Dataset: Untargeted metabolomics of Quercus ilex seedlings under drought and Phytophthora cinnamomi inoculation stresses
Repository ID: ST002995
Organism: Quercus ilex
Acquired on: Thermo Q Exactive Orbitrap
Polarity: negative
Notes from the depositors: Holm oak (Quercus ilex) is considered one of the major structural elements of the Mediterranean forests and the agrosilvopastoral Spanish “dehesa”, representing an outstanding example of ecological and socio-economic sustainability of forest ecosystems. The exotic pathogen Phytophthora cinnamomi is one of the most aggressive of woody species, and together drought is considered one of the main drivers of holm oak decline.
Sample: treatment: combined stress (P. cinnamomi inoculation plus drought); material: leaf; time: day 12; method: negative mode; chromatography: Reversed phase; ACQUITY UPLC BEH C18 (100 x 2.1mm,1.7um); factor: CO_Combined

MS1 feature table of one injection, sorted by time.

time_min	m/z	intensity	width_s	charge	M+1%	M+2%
4.93	327.108	2.0e6	3	1	20	-
4.93	639.170	1.5e6	3	1	32	-
4.93	405.130	1.2e6	3	1	29	-
4.93	609.180	1.1e6	3	1	25	-
4.93	637.154	7.8e5	4	1	34	-
4.94	539.177	7.2e6	5	1	29	-
4.94	573.067	2.8e6	3	1	36	7
4.94	439.107	1.6e6	3	1	20	-
4.94	443.156	3.0e6	3	1	21	-
4.95	377.181	4.3e6	3	1	18	3
4.95	360.109	9.7e5	3	1	20	-
4.96	113.989	5.7e6	3	-	-	-
4.96	112.981	2.1e6	7	-	-	-
4.96	287.067	8.0e6	3	1	13	-
4.96	375.166	4.6e6	3	1	19	-
4.96	351.129	1.0e6	3	-	-	-
4.96	563.234	7.5e5	3	1	30	-
4.97	571.203	2.8e6	3	1	29	7
4.97	543.041	2.1e6	2	2	58	-
4.97	525.162	8.8e5	3	1	21	-
4.97	451.218	1.9e6	2	1	24	-
4.97	483.115	1.1e6	3	1	20	-
4.98	78.959	2.2e6	3	-	-	-
4.98	385.186	1.2e6	3	1	18	-
4.98	431.119	8.1e5	3	1	15	-
4.98	493.193	3.8e6	4	1	26	6
4.98	313.056	2.7e6	3	1	17	-
4.98	271.119	1.9e6	3	1	13	-
4.98	307.086	1.9e6	2	1	13	-
4.98	275.020	1.1e6	3	1	13	-
4.98	357.119	8.9e5	3	-	-	-
4.99	555.075	1.8e6	3	1	33	-
4.99	197.045	1.1e6	3	-	-	-
4.99	517.265	8.1e6	3	1	29	6
4.99	531.039	1.3e6	3	1	27	-
4.99	539.059	9.7e5	3	1	21	-
5.00	437.109	1.5e6	3	1	25	-
5.00	927.111	2.1e6	3	1	59	17
5.00	407.110	1.9e6	4	1	18	-
5.00	489.080	1.4e6	3	1	27	-
5.00	459.091	1.0e6	3	1	26	-
5.01	261.134	8.6e6	3	1	13	-
5.01	201.113	4.7e6	3	1	14	-
5.01	305.124	1.8e6	3	1	13	-
5.01	505.097	1.7e6	3	1	29	-
5.01	497.170	1.4e6	4	1	22	-
5.01	181.051	8.7e5	4	-	-	-
5.01	421.163	7.7e6	5	1	22	31
5.01	448.182	1.8e6	5	1	21	-
5.01	485.187	1.5e6	3	1	21	-
5.01	503.122	1.4e6	4	1	29	-
5.01	471.171	1.2e6	3	-	-	-
5.01	567.167	9.5e5	4	1	27	-
5.02	573.067	3.4e6	3	1	36	10
5.02	281.139	2.3e6	3	1	17	-
5.02	551.151	1.5e6	5	1	21	-
5.02	817.386	1.4e6	2	1	40	-
5.02	569.188	8.4e5	3	1	30	-
5.02	215.092	7.6e5	3	-	-	-
5.03	495.151	2.5e6	3	1	28	-
5.03	565.117	4.0e6	3	1	26	7
5.03	481.171	3.0e6	3	1	29	-
5.03	78.959	2.5e6	3	-	-	-
5.03	487.101	1.5e6	2	1	24	31
5.03	553.156	1.4e6	3	1	31	-
5.03	549.102	1.1e6	3	1	24	-
5.04	119.050	6.1e6	1	1	10	-
5.04	407.062	3.0e6	3	1	22	-
5.04	637.154	8.3e5	3	1	31	-
5.04	593.130	7.6e5	6	-	-	-
5.04	539.177	8.8e6	3	1	27	6
5.04	523.182	1.2e6	3	1	30	-
5.04	287.150	9.0e5	3	1	18	-
5.05	239.092	6.5e6	3	1	14	-
5.05	405.130	3.0e6	3	1	22	-
5.05	257.103	9.8e5	3	1	15	-
5.05	361.140	9.7e5	3	1	25	-
5.05	464.096	8.9e5	3	1	21	-
5.05	434.106	8.6e5	3	1	17	-
5.06	197.045	4.3e6	3	1	11	-
5.06	305.030	1.3e6	3	1	17	-
5.07	539.059	5.6e6	3	1	24	5
5.07	613.192	4.7e6	3	1	36	9
5.07	311.038	3.7e6	3	1	14	-
5.07	463.065	1.7e6	2	1	28	-
5.07	487.088	1.3e6	3	1	25	-
5.07	553.065	7.8e5	3	1	32	-
5.07	477.059	4.9e6	3	1	24	29
5.07	169.014	3.8e6	132	-	-	-
5.07	509.070	2.7e6	3	1	22	-
5.07	883.172	2.0e6	2	1	50	16
5.07	504.078	1.4e6	3	1	27	-
5.07	415.161	7.9e5	4	1	24	-
5.08	515.198	5.3e6	3	1	21	7
5.08	507.208	2.2e6	3	1	31	-
5.08	391.161	9.3e5	8	-	-	-
5.08	385.114	4.1e6	3	1	18	-
5.08	571.203	4.0e6	3	1	34	9
5.08	125.024	2.7e6	65	1	7	-
5.08	623.174	8.6e5	3	1	25	-
5.09	525.197	5.7e6	3	1	29	7
5.09	813.188	2.3e6	2	1	39	-
5.09	393.176	1.8e6	7	1	24	-
5.09	247.025	9.5e5	3	-	-	-
5.09	507.169	4.9e6	3	1	23	4
5.09	491.154	4.7e6	3	1	18	5
5.09	427.182	2.3e6	3	1	21	-
5.09	765.282	1.8e6	2	1	38	11
5.09	215.092	1.1e6	3	-	-	-
5.10	469.075	4.7e6	3	1	15	4
5.10	429.153	2.2e6	3	1	19	30
5.10	743.204	1.3e6	2	1	28	-
5.10	161.024	1.3e6	3	1	11	-
5.10	485.091	1.2e6	3	1	19	-
5.10	491.057	1.1e6	2	1	16	-
5.10	100.934	2.3e6	6	-	-	-
5.11	429.083	1.9e6	3	1	21	-
5.11	757.292	2.8e6	2	1	38	10
5.12	601.214	2.3e6	3	1	31	-
5.12	555.208	1.9e6	2	1	29	-
5.12	448.182	1.6e6	3	1	23	-
5.12	497.170	1.2e6	2	1	17	-
5.12	421.163	6.6e6	3	1	23	32
5.12	385.186	1.4e6	3	1	29	-
5.12	567.208	8.5e5	2	1	31	-
5.12	517.138	7.5e5	2	1	32	-
5.13	113.989	6.6e6	5	-	-	-
5.13	420.093	1.3e6	3	1	22	-
5.13	551.151	1.2e6	3	1	29	11
5.13	689.127	8.1e5	3	1	35	-
5.13	451.218	2.7e6	2	1	22	-
5.13	561.139	2.2e6	2	1	32	7
5.13	407.062	1.3e6	3	1	17	-
5.13	451.103	1.2e6	3	1	28	-
5.13	567.168	8.7e5	3	1	33	-
5.14	409.150	9.8e5	3	-	-	-
5.14	369.119	8.5e5	3	1	22	-
5.14	417.140	8.3e5	3	1	21	-
5.15	293.101	8.2e5	3	-	-	-
5.16	495.151	7.6e5	3	1	28	-
5.16	627.229	3.3e6	3	1	32	8
5.16	668.035	1.8e6	3	2	70	-
5.16	581.223	1.5e6	3	1	32	-
5.16	585.219	1.1e6	3	1	31	-
5.17	100.934	2.5e6	4	-	-	-
5.17	112.982	2.1e6	7	-	-	-
5.17	415.160	9.2e5	3	1	23	-
5.17	487.101	6.7e6	3	1	23	4
5.17	206.082	4.6e6	3	1	12	-
5.17	513.138	4.0e6	3	1	20	4
5.17	529.154	3.9e6	3	1	25	5
5.17	425.101	2.2e6	3	1	23	33
5.17	630.038	1.9e6	3	2	63	-
5.17	451.138	1.7e6	3	1	19	37
5.17	814.113	1.6e6	3	2	79	-
5.18	227.071	3.5e6	3	1	18	-
5.18	477.104	1.4e6	3	1	24	-
5.18	625.141	1.3e6	3	1	28	-
5.18	483.091	9.2e5	2	-	-	-
5.18	537.197	3.0e6	3	1	32	6
5.18	577.147	1.6e6	2	1	29	-
5.18	453.101	1.2e6	3	1	22	-
5.19	301.119	4.9e6	3	1	17	-
5.19	112.982	2.3e6	7	-	-	-
5.19	433.208	9.8e5	3	-	-	-
5.19	521.177	4.1e6	3	1	23	-
5.19	465.104	2.2e6	3	1	24	-
5.19	477.068	1.2e6	2	1	16	-
5.19	285.134	9.3e5	3	1	16	-
5.20	401.181	2.0e6	3	1	19	-
5.20	217.108	8.5e5	3	-	-	-
5.21	337.093	3.0e6	3	1	17	-
5.21	555.075	2.8e6	3	1	25	6
5.21	493.135	2.7e6	3	1	25	-
5.21	611.123	1.6e6	3	1	24	-
5.21	539.059	1.1e6	3	1	23	-
5.21	317.103	8.3e5	3	1	23	-
5.21	497.130	6.2e6	3	1	24	5
5.21	167.035	2.2e6	3	1	9	-
5.21	481.099	7.8e5	4	1	26	-
5.22	199.098	3.1e6	3	1	12	-
5.22	451.124	1.1e6	3	1	20	-
5.22	577.134	7.8e5	3	1	36	-
5.22	391.161	3.1e6	3	1	20	-
5.22	427.182	2.0e6	3	1	18	-
5.22	553.213	1.4e6	2	1	24	-
5.22	463.147	7.9e5	3	1	25	-
5.23	363.120	5.6e6	3	1	18	4
5.23	417.044	4.6e6	3	1	19	4
5.23	581.224	1.4e6	3	1	36	-
5.23	627.229	1.4e6	3	1	33	-
5.23	587.140	1.1e6	3	1	35	-
5.23	371.038	9.0e5	3	1	23	-
5.23	507.208	8.6e5	7	-	-	-
5.23	401.028	7.8e5	3	1	17	-
5.23	403.161	1.9e6	3	1	21	-
5.24	377.181	1.5e6	3	1	19	-
5.24	233.043	1.5e6	3	1	12	-
5.25	403.067	1.8e6	3	1	22	-
5.25	329.066	1.1e6	3	1	18	-
